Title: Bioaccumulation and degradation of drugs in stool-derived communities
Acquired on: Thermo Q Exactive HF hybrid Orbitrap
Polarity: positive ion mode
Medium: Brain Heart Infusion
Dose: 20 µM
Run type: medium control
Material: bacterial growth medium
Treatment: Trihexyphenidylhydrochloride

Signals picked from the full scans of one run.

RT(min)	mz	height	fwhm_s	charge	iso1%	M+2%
2.14	324.146	3.7e6	2	1	17	-
2.14	83.050	3.6e6	2	-	-	-
2.14	297.127	2.4e6	2	1	19	-
2.14	224.176	2.4e6	3	-	-	-
2.14	344.182	1.7e6	3	-	-	-
2.14	207.113	1.1e6	4	-	-	-
2.14	790.413	9.8e5	6	1	47	-
2.14	431.232	8.5e5	6	-	-	-
2.14	271.190	8.5e5	3	-	-	-
2.14	67.547	8.1e5	2	-	-	-
2.14	273.145	7.4e5	4	-	-	-
2.14	98.072	6.0e5	1	-	-	-
2.14	67.548	5.7e5	2	-	-	-
2.14	266.102	5.3e5	2	-	-	-
2.14	137.071	5.3e5	4	-	-	-
2.14	210.124	4.5e5	4	-	-	-
2.14	538.274	4.3e5	3	-	-	-
2.14	364.223	4.3e5	2	-	-	-
2.14	685.366	3.5e5	2	-	-	-
2.15	183.113	1.7e6	3	-	-	-
2.15	528.249	1.7e6	2	-	-	-
2.15	118.098	7.2e5	2	-	-	-
2.15	176.082	6.8e5	2	-	-	-
2.15	754.451	6.4e5	2	-	-	-
2.15	396.224	5.7e5	2	-	-	-
2.15	289.166	4.6e5	2	-	-	-
2.15	279.159	3.8e5	6	-	-	-
2.15	408.249	3.2e5	5	-	-	-
2.16	294.167	2.0e6	2	-	-	-
2.16	335.044	1.1e6	5	-	-	-
2.16	346.161	9.2e5	2	-	-	-
2.16	273.218	4.6e5	2	-	-	-
2.16	293.172	2.7e6	2	-	-	-
2.16	257.101	2.1e6	2	-	-	-
2.16	550.335	1.1e6	2	-	-	-
2.16	117.102	1.1e6	3	-	-	-
2.16	76.076	1.1e6	3	-	-	-
2.16	202.155	1.0e6	3	-	-	-
2.16	513.268	9.3e5	2	-	-	-
2.16	214.107	9.0e5	3	-	-	-
2.16	479.286	8.7e5	3	-	-	-
2.16	273.075	8.4e5	2	-	-	-
2.16	217.154	8.4e5	3	-	-	-
2.16	680.398	7.3e5	2	-	-	-
2.16	207.124	6.6e5	5	-	-	-
2.16	223.144	5.5e5	3	-	-	-
2.16	266.161	4.9e5	2	-	-	-
2.16	255.134	4.1e5	4	-	-	-
2.16	760.470	4.1e5	2	-	-	-
2.16	329.005	3.5e5	8	-	-	-
2.17	725.398	4.0e6	2	1	39	-
2.17	524.344	3.1e6	3	1	28	-
2.17	229.155	2.0e6	4	-	-	-
2.17	235.097	1.7e6	2	-	-	-
2.17	173.128	1.3e6	3	-	-	-
2.17	549.339	1.2e6	2	-	-	-
2.17	673.403	1.1e6	2	-	-	-
2.17	158.096	1.1e6	2	-	-	-
2.17	386.276	8.6e5	5	-	-	-
2.17	374.276	8.0e5	3	-	-	-
2.17	253.154	6.2e5	4	-	-	-
2.17	171.113	6.0e5	3	-	-	-
2.17	224.151	5.7e5	2	-	-	-
2.17	497.345	5.7e5	3	-	-	-
2.17	196.116	5.4e5	5	-	-	-
2.17	253.118	5.4e5	6	-	-	-
2.17	271.140	5.3e5	3	-	-	-
2.17	507.209	5.0e5	5	-	-	-
2.17	385.208	4.9e5	3	-	-	-
2.17	582.396	4.9e5	2	-	-	-
2.17	630.364	4.6e5	4	-	-	-
2.17	758.455	4.6e5	2	-	-	-
2.17	414.187	4.6e5	5	-	-	-
2.17	122.820	4.4e5	2	-	-	-
2.17	546.327	4.3e5	4	-	-	-
2.17	420.263	3.8e5	2	-	-	-
2.17	425.276	3.6e5	3	-	-	-
2.17	122.822	3.2e5	2	-	-	-
2.17	142.123	3.2e5	6	-	-	-
2.18	581.366	1.7e6	3	1	33	-
2.18	657.397	1.3e6	3	1	48	-
2.18	126.066	1.2e6	3	-	-	-
2.18	732.466	1.0e6	2	-	-	-
2.18	422.240	9.2e5	3	-	-	-
2.18	393.236	4.7e6	2	1	15	-
2.18	276.171	4.6e6	2	1	15	-
2.18	221.103	2.8e6	2	-	-	-
2.18	631.320	1.8e6	2	-	-	-
2.18	326.171	1.5e6	6	-	-	-
2.18	282.156	1.4e6	3	-	-	-
2.18	305.150	1.3e6	2	-	-	-
2.18	315.192	9.7e5	3	-	-	-
2.18	602.366	9.3e5	3	1	30	-
2.18	401.276	7.2e5	3	-	-	-
2.18	616.381	7.0e5	2	-	-	-
2.18	60.546	6.9e5	2	-	-	-
2.18	60.547	5.1e5	2	-	-	-
2.18	145.097	4.7e5	2	-	-	-
2.18	334.140	4.2e5	2	-	-	-
2.18	314.149	3.5e5	5	-	-	-
2.19	360.195	3.1e6	8	1	16	-
2.19	207.088	2.6e6	2	-	-	-
2.19	638.388	2.2e6	2	1	39	-
2.19	303.106	2.0e6	2	-	-	-
2.19	399.260	1.2e6	5	1	23	-
2.19	259.165	1.2e6	2	-	-	-
2.19	225.160	1.2e6	2	-	-	-
2.19	433.245	9.8e5	4	-	-	-
2.19	413.276	8.8e5	4	-	-	-
2.19	618.361	8.6e5	2	-	-	-
2.19	399.273	7.1e5	2	-	-	-
2.19	419.190	6.5e5	2	-	-	-
2.19	243.183	6.2e5	2	-	-	-
2.19	349.176	5.6e5	2	-	-	-
2.19	228.069	4.9e5	2	-	-	-
2.19	724.399	4.8e5	2	-	-	-
2.19	181.072	4.6e5	2	-	-	-
2.19	498.329	4.5e5	3	-	-	-
2.19	220.108	4.2e5	5	-	-	-
2.19	170.081	4.2e5	4	-	-	-
2.20	213.123	4.2e6	3	1	13	-
2.20	229.064	3.8e6	3	1	7	-
2.20	455.262	3.6e6	2	1	27	-
2.20	376.160	1.7e6	2	-	-	-
2.20	181.097	1.6e6	3	-	-	-
2.20	153.054	1.6e6	3	-	-	-
2.20	461.334	1.5e6	2	1	22	-
2.20	548.258	1.3e6	2	-	-	-
2.20	378.166	1.2e6	3	-	-	-
2.20	210.160	1.1e6	2	-	-	-
2.20	414.235	8.4e5	2	-	-	-
2.20	241.155	7.4e5	4	-	-	-
2.20	170.092	6.5e5	2	-	-	-
2.20	99.301	6.4e5	3	-	-	-
2.20	289.224	6.3e5	2	-	-	-
2.20	477.271	6.3e5	4	-	-	-
2.20	351.202	6.2e5	3	-	-	-
2.20	172.956	6.1e5	3	-	-	-
2.20	519.293	5.8e5	3	-	-	-
2.20	62.036	5.3e5	3	-	-	-
2.20	321.145	5.2e5	2	-	-	-
2.20	379.198	4.9e5	3	-	-	-
2.20	317.171	4.8e5	2	-	-	-
2.20	441.246	4.7e5	2	-	-	-
2.20	99.303	4.6e5	2	-	-	-
2.20	282.182	4.5e5	6	-	-	-
2.20	339.166	4.0e5	3	-	-	-
2.20	415.219	3.8e5	7	-	-	-
2.20	436.219	3.7e5	2	-	-	-
2.20	264.243	3.3e5	2	-	-	-
2.20	115.087	3.1e6	2	-	-	-
2.20	251.114	3.1e6	2	-	-	-
2.20	185.128	2.6e6	2	-	-	-
2.20	604.345	1.8e6	2	1	35	-
2.20	239.139	1.8e6	2	-	-	-
2.20	240.171	1.6e6	2	-	-	-
2.20	258.109	1.6e6	2	-	-	-
2.20	271.165	1.5e6	2	-	-	-
2.20	236.176	1.5e6	2	-	-	-
2.20	88.076	1.4e6	2	-	-	-
2.20	209.128	1.4e6	3	-	-	-
2.20	225.087	1.3e6	2	-	-	-
2.20	335.146	1.1e6	2	-	-	-
2.20	428.251	1.1e6	3	-	-	-
2.20	346.234	1.1e6	4	-	-	-
2.20	140.082	1.0e6	2	-	-	-
2.20	268.104	1.0e6	4	-	-	-
2.20	182.081	9.4e5	3	-	-	-
2.20	547.297	8.6e5	3	1	28	-
2.20	441.223	7.5e5	5	-	-	-
2.20	355.161	7.5e5	2	-	-	-
2.20	358.209	7.5e5	3	-	-	-
2.20	185.092	6.8e5	2	-	-	-
2.20	145.134	6.2e5	2	-	-	-
2.20	259.129	5.8e5	6	-	-	-
2.20	240.123	5.4e5	3	-	-	-
2.20	255.080	4.0e5	2	-	-	-
2.20	720.382	3.9e5	3	-	-	-
2.20	314.207	3.8e5	2	-	-	-
2.20	135.030	3.8e5	2	-	-	-
2.20	210.112	3.7e5	5	-	-	-
2.20	70.066	3.5e5	5	-	-	-
2.20	588.307	3.4e5	2	-	-	-
2.20	484.276	3.4e5	4	-	-	-
2.20	76.043	3.2e5	2	-	-	-
2.20	228.134	3.2e5	5	-	-	-
2.21	689.435	3.2e6	3	1	35	8
2.21	404.133	2.3e6	2	1	18	-
2.21	358.143	2.0e6	4	1	19	-
2.21	258.134	1.1e6	2	-	-	-
2.21	232.129	7.7e5	2	-	-	-
2.21	302.171	6.7e5	3	-	-	-
2.21	236.059	5.7e5	2	-	-	-
2.21	123.055	5.4e5	3	-	-	-
2.21	250.119	4.8e5	3	-	-	-
2.21	273.156	4.2e5	2	-	-	-
2.21	228.142	3.7e5	3	-	-	-
2.21	553.299	3.5e5	5	-	-	-
2.21	458.261	3.4e5	2	-	-	-
2.21	190.107	3.3e5	2	-	-	-
